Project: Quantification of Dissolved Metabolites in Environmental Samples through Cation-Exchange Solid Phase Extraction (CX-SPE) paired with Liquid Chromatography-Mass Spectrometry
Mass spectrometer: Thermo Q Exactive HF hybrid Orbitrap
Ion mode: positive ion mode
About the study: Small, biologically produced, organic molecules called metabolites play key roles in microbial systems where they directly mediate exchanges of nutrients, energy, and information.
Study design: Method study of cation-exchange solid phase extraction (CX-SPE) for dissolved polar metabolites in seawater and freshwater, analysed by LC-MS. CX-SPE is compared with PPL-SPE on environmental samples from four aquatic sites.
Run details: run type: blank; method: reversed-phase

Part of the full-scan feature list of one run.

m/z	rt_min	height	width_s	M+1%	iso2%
143.485	5.57	1.1e5	2	-	-
113.036	5.57	9.6e4	14	-	-
199.001	5.58	9.5e4	21	-	-
177.010	5.58	9.7e4	3	-	-
143.011	5.59	1.7e5	5	-	-
199.997	5.59	9.4e4	11	-	-
296.142	5.60	1.0e5	2	-	-
188.564	5.60	3.5e5	2	-	-
124.041	5.60	1.3e5	6	-	-
344.094	5.60	1.0e5	11	-	-
178.500	5.60	9.8e4	6	-	-
152.995	5.61	2.0e5	105	-	-
187.993	5.61	1.6e5	15	-	-
203.492	5.61	9.7e4	2	-	-
216.045	5.62	9.5e4	15	-	-
180.073	5.63	2.1e5	8	-	-
249.334	5.63	1.2e5	4	-	-
177.011	5.63	1.1e5	5	-	-
355.613	5.63	1.0e5	13	-	-
293.196	5.63	2.9e5	5	-	-
143.011	5.63	1.5e5	1	-	-
224.977	5.63	1.1e5	7	-	-
113.006	5.63	9.9e4	17	-	-
310.223	5.64	1.8e5	5	-	-
407.952	5.64	1.3e5	10	-	-
141.516	5.64	1.0e5	20	-	-
166.029	5.64	9.5e4	13	-	-
315.178	5.65	3.6e5	6	-	-
102.533	5.65	3.3e5	6	-	-
334.961	5.65	9.7e4	3	-	-
209.008	5.66	2.9e5	6	-	-
209.108	5.66	1.7e5	37	-	-
124.041	5.66	1.6e5	4	-	-
183.989	5.66	1.2e5	10	-	-
160.010	5.66	1.0e5	137	-	-
177.091	5.67	9.7e4	3	-	-
163.003	5.67	2.6e5	2	-	-
222.542	5.67	2.3e5	9	-	-
165.985	5.67	1.1e5	2	-	-
262.105	5.67	9.7e4	11	-	-
143.011	5.68	1.8e5	2	-	-
111.541	5.68	2.5e5	24	-	-
158.521	5.69	1.2e5	12	-	-
177.010	5.69	9.4e4	3	-	-
111.021	5.70	4.2e5	4	-	-
142.034	5.70	9.9e4	7	-	-
163.003	5.70	3.1e5	5	-	-
104.031	5.71	6.1e5	21	-	-
143.485	5.72	1.2e5	8	-	-
251.934	5.72	1.0e5	33	-	-
110.522	5.72	3.9e5	7	-	-
213.045	5.72	3.3e5	354	-	-
184.003	5.72	1.6e5	96	-	-
272.090	5.72	1.5e5	33	-	-
162.045	5.73	2.8e5	233	-	-
369.288	5.73	9.7e4	5	-	-
124.041	5.73	1.5e5	6	-	-
171.984	5.73	1.1e5	2	-	-
177.011	5.73	1.0e5	8	-	-
188.564	5.74	3.6e5	5	-	-
110.522	5.74	2.9e5	4	-	-
165.985	5.74	1.1e5	4	-	-
206.495	5.74	1.8e5	10	-	-
183.989	5.74	1.1e5	5	-	-
222.544	5.75	2.0e5	2	-	-
180.990	5.75	1.0e5	4	-	-
172.032	5.77	3.5e5	67	-	-
143.060	5.77	1.2e5	14	-	-
232.978	5.77	1.1e5	20	-	-
142.034	5.77	9.5e4	2	-	-
143.011	5.77	1.8e5	8	-	-
109.065	5.78	9.9e4	5	-	-
160.031	5.78	1.3e5	25	-	-
189.001	5.79	3.4e5	134	-	-
222.543	5.79	2.4e5	15	-	-
155.994	5.79	1.2e5	30	-	-
173.995	5.79	1.1e5	3	-	-
316.950	5.79	1.1e5	11	-	-
201.990	5.81	4.5e5	36	-	-
240.150	5.81	2.1e5	3	-	-
115.016	5.81	1.3e5	10	-	-
188.564	5.81	3.1e5	2	-	-
280.978	5.81	1.0e5	7	-	-
247.966	5.81	1.0e5	5	-	-
401.944	5.81	9.6e4	27	-	-
171.138	5.83	3.4e5	3	-	-
200.147	5.83	3.6e5	20	-	-
143.012	5.83	1.5e5	3	-	-
232.481	5.84	1.0e5	9	-	-
188.564	5.84	3.0e5	2	-	-
181.123	5.85	1.6e5	3	-	-
199.133	5.85	1.3e5	3	-	-
216.160	5.85	1.1e5	3	-	-
209.008	5.85	2.5e5	13	-	-
124.087	5.85	1.8e5	20	-	-
244.191	5.85	1.2e5	3	-	-
349.609	5.85	9.9e4	4	-	-
163.003	5.86	3.0e5	7	-	-
207.095	5.86	1.0e5	2	-	-
188.563	5.87	3.6e5	1	-	-
142.034	5.88	1.2e5	6	-	-
222.544	5.88	2.2e5	2	-	-
163.003	5.89	2.6e5	2	-	-
152.017	5.90	1.6e5	13	-	-
143.485	5.90	1.3e5	6	-	-
165.985	5.90	1.1e5	4	-	-
275.939	5.90	9.5e4	9	-	-
200.147	5.91	3.3e5	3	-	-
163.003	5.91	2.8e5	3	-	-
169.978	5.92	2.3e5	123	-	-
160.010	5.92	1.0e5	87	-	-
188.564	5.92	3.5e5	2	-	-
156.991	5.92	2.0e5	122	-	-
355.613	5.92	9.4e4	4	-	-
166.029	5.93	9.7e4	8	-	-
142.950	5.93	2.5e5	5	-	-
183.989	5.93	1.2e5	9	-	-
165.985	5.94	9.8e4	2	-	-
132.531	5.94	9.8e4	4	-	-
143.131	5.94	9.6e4	20	-	-
358.937	5.94	9.6e4	12	-	-
273.207	5.94	1.8e5	6	-	-
283.951	5.96	1.3e5	3	-	-
375.292	5.96	9.6e4	8	-	-
196.048	5.97	2.3e5	17	-	-
199.181	5.97	9.4e4	63	-	-
236.549	5.97	1.3e5	12	-	-
143.485	5.98	1.1e5	5	-	-
188.564	5.98	3.5e5	3	-	-
200.147	5.98	3.2e5	5	-	-
109.522	5.99	1.1e5	17	-	-
209.008	6.00	2.3e5	2	-	-
143.011	6.00	2.1e5	3	-	-
222.503	6.00	1.6e5	3	-	-
124.041	6.00	1.6e5	9	-	-
145.046	6.00	1.4e5	17	-	-
284.128	6.00	1.1e5	18	-	-
177.011	6.00	1.1e5	4	-	-
102.533	6.01	5.1e5	54	-	-
163.003	6.01	2.8e5	3	-	-
215.090	6.01	2.2e5	32	-	-
111.021	6.01	5.7e5	10	-	-
222.544	6.01	2.2e5	4	-	-
160.023	6.01	9.5e4	39	-	-
165.985	6.02	1.0e5	4	-	-
141.516	6.02	1.0e5	5	-	-
143.012	6.03	2.0e5	3	-	-
110.522	6.04	3.4e5	22	-	-
384.296	6.04	1.1e5	6	-	-
209.008	6.05	2.3e5	5	-	-
142.034	6.05	1.2e5	7	-	-
222.544	6.05	2.4e5	2	-	-
143.485	6.05	1.4e5	5	-	-
314.962	6.05	1.2e5	7	-	-
232.481	6.05	1.2e5	18	-	-
218.157	6.05	1.0e5	45	-	-
182.948	6.05	9.6e4	14	-	-
111.021	6.06	4.3e5	2	-	-
157.055	6.06	1.4e5	14	-	-
142.596	6.07	1.5e5	14	-	-
183.989	6.07	1.2e5	8	-	-
389.251	6.08	1.3e5	3	-	-
232.978	6.08	9.9e4	18	-	-
158.986	6.08	9.8e4	97	-	-
163.003	6.09	2.6e5	6	-	-
112.018	6.09	2.5e5	2	-	-
103.038	6.09	1.0e5	2	-	-
200.147	6.09	3.7e5	38	-	-
164.519	6.11	1.3e5	7	-	-
183.989	6.12	1.3e5	3	-	-
201.034	6.13	5.1e5	8	-	-
188.564	6.15	3.5e5	2	-	-
106.029	6.17	1.2e5	10	-	-
144.138	6.17	3.4e5	3	-	-
188.564	6.17	3.3e5	1	-	-
222.545	6.17	2.3e5	4	-	-
103.038	6.17	1.3e5	5	-	-
111.021	6.18	5.1e5	15	-	-
142.950	6.18	2.8e5	2	-	-
157.898	6.18	2.3e5	2	-	-
150.976	6.18	2.2e5	213	-	-
129.930	6.18	9.7e4	3	-	-
198.882	6.18	9.7e4	2	-	-
216.097	6.18	1.9e5	16	-	-
163.039	6.18	1.3e5	3	-	-
143.131	6.18	9.6e4	1	-	-
272.199	6.19	1.8e5	2	28	-
142.034	6.19	1.4e5	2	-	-
141.516	6.19	9.5e4	7	-	-
111.537	6.19	1.2e5	7	-	-
203.976	6.21	1.1e5	20	-	-
132.531	6.21	1.0e5	7	-	-
188.564	6.22	3.5e5	3	-	-
143.011	6.22	2.2e5	6	-	-
110.522	6.23	3.4e5	4	-	-
163.003	6.23	2.6e5	7	-	-
209.008	6.24	2.2e5	3	-	-
188.564	6.25	3.7e5	1	-	-
183.989	6.25	1.3e5	8	-	-
185.024	6.28	2.2e5	159	-	-
201.034	6.28	5.2e5	9	-	-
209.008	6.28	1.9e5	2	-	-
163.003	6.29	2.8e5	3	-	-
232.978	6.29	9.8e4	11	-	-
143.486	6.29	1.6e5	2	-	-
158.520	6.29	1.2e5	9	-	-
268.113	6.29	1.2e5	4	-	-
249.334	6.29	1.0e5	4	-	-
173.994	6.29	9.5e4	6	-	-
143.012	6.30	2.2e5	2	-	-
209.077	6.30	9.6e4	5	-	-
114.039	6.30	9.4e4	16	-	-
225.964	6.30	2.3e5	59	-	-
209.007	6.30	1.9e5	1	-	-
229.969	6.31	1.2e5	3	-	-
222.545	6.31	2.3e5	3	-	-
353.958	6.31	1.0e5	13	-	-
247.501	6.32	1.3e5	3	-	-
188.564	6.32	3.1e5	6	-	-
189.001	6.33	3.5e5	133	-	-
163.003	6.34	2.7e5	2	-	-
124.041	6.34	1.6e5	10	-	-
251.934	6.34	9.4e4	35	-	-
185.050	6.35	1.8e5	88	-	-
190.998	6.35	1.2e5	6	-	-
198.149	6.36	1.9e5	2	-	-
159.527	6.36	1.0e5	6	-	-
143.011	6.36	2.6e5	5	-	-
163.075	6.36	2.6e5	4	-	-
139.112	6.36	9.6e4	5	-	-
216.160	6.37	9.9e4	3	-	-
222.544	6.37	2.2e5	7	-	-
313.943	6.37	2.0e5	3	-	-
223.013	6.37	1.4e5	6	-	-
145.065	6.37	1.1e5	3	-	-
311.945	6.38	2.3e5	3	-	-
352.971	6.38	1.8e5	3	-	-
296.141	6.38	1.4e5	2	-	-
354.249	6.38	9.5e4	4	-	-
207.998	6.38	5.9e5	270	-	-
285.106	6.38	3.6e5	2	-	-
354.970	6.38	1.7e5	3	-	-
183.989	6.38	1.6e5	24	-	-
116.015	6.38	1.1e5	8	-	-
209.077	6.38	1.0e5	11	-	-
297.012	6.38	9.8e4	6	-	-
188.564	6.39	3.6e5	3	-	-
252.960	6.39	1.1e5	28	-	-
141.516	6.39	1.3e5	6	-	-
163.003	6.40	2.8e5	3	-	-
157.488	6.40	1.3e5	15	-	-
209.008	6.41	2.2e5	9	-	-
143.011	6.41	2.1e5	3	-	-
190.066	6.41	1.2e5	10	-	-
359.204	6.41	1.2e5	2	-	-
180.990	6.41	1.1e5	13	-	-
132.531	6.41	1.1e5	9	-	-
110.522	6.41	3.5e5	17	-	-
124.087	6.41	2.2e5	38	-	-
226.988	6.41	1.1e5	11	-	-
188.564	6.42	3.8e5	4	-	-
163.003	6.42	2.4e5	3	-	-
143.485	6.42	1.2e5	3	-	-
158.521	6.42	9.9e4	4	-	-
171.984	6.42	9.4e4	29	-	-
126.037	6.43	1.4e5	5	-	-
178.991	6.43	1.0e5	23	-	-
187.046	6.44	9.4e4	21	-	-
184.170	6.45	9.9e4	3	-	-
111.021	6.45	5.0e5	22	-	-
195.102	6.46	1.3e5	5	-	-
245.490	6.46	1.2e5	13	-	-
229.969	6.46	9.7e4	15	-	-
103.038	6.47	9.7e4	6	-	-
143.011	6.48	2.0e5	5	-	-
356.186	6.48	2.3e5	10	-	-
167.999	6.48	1.5e5	12	-	-
271.973	6.48	1.0e5	8	-	-
111.537	6.49	1.0e5	8	-	-
188.564	6.49	3.6e5	6	-	-
106.029	6.49	1.1e5	8	-	-
116.071	6.50	1.0e5	37	-	-
203.514	6.50	1.8e5	16	-	-
110.521	6.50	1.4e5	3	-	-
222.546	6.51	2.3e5	17	-	-
151.076	6.51	1.2e5	6	-	-
247.501	6.53	1.0e5	13	-	-
163.003	6.53	2.5e5	4	-	-
143.011	6.53	2.1e5	11	-	-
143.485	6.54	1.2e5	5	-	-
143.059	6.54	9.9e4	7	-	-
351.962	6.54	5.5e5	267	-	-
229.490	6.55	5.2e5	53	-	-
209.008	6.55	2.3e5	2	-	-
124.041	6.55	1.5e5	9	-	-
163.003	6.57	2.5e5	2	-	-
143.129	6.57	2.4e5	10	-	-
222.547	6.57	2.0e5	2	-	-
438.083	6.57	1.3e5	9	-	-
160.031	6.57	1.1e5	6	-	-
202.029	6.57	9.5e4	10	-	-
158.107	6.57	1.9e5	10	-	-
142.949	6.58	2.9e5	4	-	-
157.898	6.58	2.2e5	4	-	-
199.177	6.58	9.6e4	13	-	-
215.089	6.58	1.8e5	10	-	-
198.881	6.58	1.1e5	4	-	-
129.930	6.58	9.4e4	8	-	-
142.034	6.59	1.0e5	10	-	-
143.485	6.59	1.4e5	6	-	-
158.521	6.59	1.2e5	17	-	-
124.087	6.60	2.8e5	21	-	-
177.011	6.61	1.0e5	8	-	-
188.564	6.62	3.7e5	2	-	-
167.994	6.62	1.4e5	22	-	-
124.041	6.63	1.4e5	6	-	-
153.033	6.64	1.1e5	6	-	-
110.522	6.64	3.3e5	8	-	-
193.495	6.65	9.7e4	17	-	-
181.090	6.66	1.0e5	3	-	-
236.977	6.66	9.5e4	39	-	-
141.014	6.66	9.4e4	32	-	-
163.003	6.66	2.4e5	3	-	-
209.008	6.66	2.0e5	4	-	-
260.150	6.69	1.7e5	48	-	-
305.207	6.69	1.1e5	44	-	-
158.154	6.70	2.0e5	4	-	-
173.995	6.70	1.1e5	5	-	-
213.082	6.70	9.7e4	4	-	-
143.012	6.70	2.4e5	1	-	-
209.008	6.70	2.1e5	3	31	-
146.039	6.72	5.6e5	121	-	-
188.564	6.72	3.5e5	6	-	-
142.949	6.72	2.3e5	5	-	-
215.089	6.72	2.2e5	5	-	-
157.898	6.72	1.9e5	4	-	-
309.949	6.72	1.0e5	9	-	-
180.951	6.72	9.7e4	39	-	-
141.516	6.73	1.2e5	5	-	-
249.335	6.73	1.0e5	3	-	-
262.066	6.73	4.8e5	4	13	-
303.092	6.73	1.9e5	4	-	-
136.524	6.74	2.5e5	27	-	-
187.127	6.74	2.5e5	47	-	-
209.008	6.74	2.2e5	5	-	-
94.546	6.74	1.5e5	5	-	-
92.523	6.75	9.6e4	4	-	-
245.490	6.76	1.3e5	6	-	-
143.129	6.76	2.0e5	10	-	-
158.107	6.76	1.5e5	10	-	-
143.060	6.76	1.1e5	9	-	-
215.994	6.77	1.3e5	38	-	-
295.960	6.77	1.1e5	17	-	-
160.031	6.77	1.1e5	7	-	-
110.522	6.77	3.8e5	27	-	-
188.564	6.78	3.6e5	3	-	-
163.003	6.79	2.7e5	6	-	-
227.092	6.79	1.2e5	2	-	-
143.011	6.80	2.8e5	5	-	-
336.160	6.80	1.0e5	8	-	-
203.121	6.81	1.6e5	34	-	-
155.994	6.81	1.6e5	17	-	-
111.021	6.82	5.3e5	9	-	-
143.011	6.82	2.7e5	4	-	-
183.989	6.82	1.3e5	10	-	-
173.995	6.82	1.0e5	3	-	-
171.536	6.82	9.9e4	14	-	-
294.534	6.82	9.6e4	15	-	-
265.910	6.83	1.1e5	4	-	-
124.041	6.84	1.6e5	12	-	-
203.491	6.84	1.0e5	2	-	-
142.596	6.86	1.5e5	27	-	-
195.118	6.86	1.1e5	3	-	-
225.196	6.87	4.5e5	8	15	-
163.003	6.87	2.6e5	7	-	-
301.179	6.87	1.4e5	3	-	-
94.547	6.87	1.0e5	5	-	-
135.097	6.88	1.9e5	3	-	-
134.090	6.88	3.5e5	3	-	-
394.202	6.88	9.6e4	8	-	-
211.133	6.89	2.4e5	3	-	-
133.084	6.89	1.8e5	3	-	-
211.596	6.89	1.1e5	2	-	-
188.564	6.90	3.3e5	3	-	-
399.163	6.90	9.7e4	3	-	-
143.011	6.90	2.2e5	7	-	-
143.059	6.90	1.0e5	2	-	-
157.488	6.91	1.2e5	14	-	-
302.947	6.91	1.0e5	23	-	-
171.006	6.92	3.3e5	223	-	-
188.564	6.93	3.5e5	4	-	-
163.075	6.93	2.8e5	3	-	-
142.034	6.93	1.5e5	7	-	-
261.110	6.94	1.7e5	3	-	-
202.217	6.94	1.1e5	3	-	-
181.122	6.95	3.0e5	4	-	-
195.506	6.95	1.7e5	5	-	-
183.989	6.95	1.6e5	11	-	-
233.202	6.95	1.6e5	18	-	-
91.028	6.96	1.1e5	8	-	-
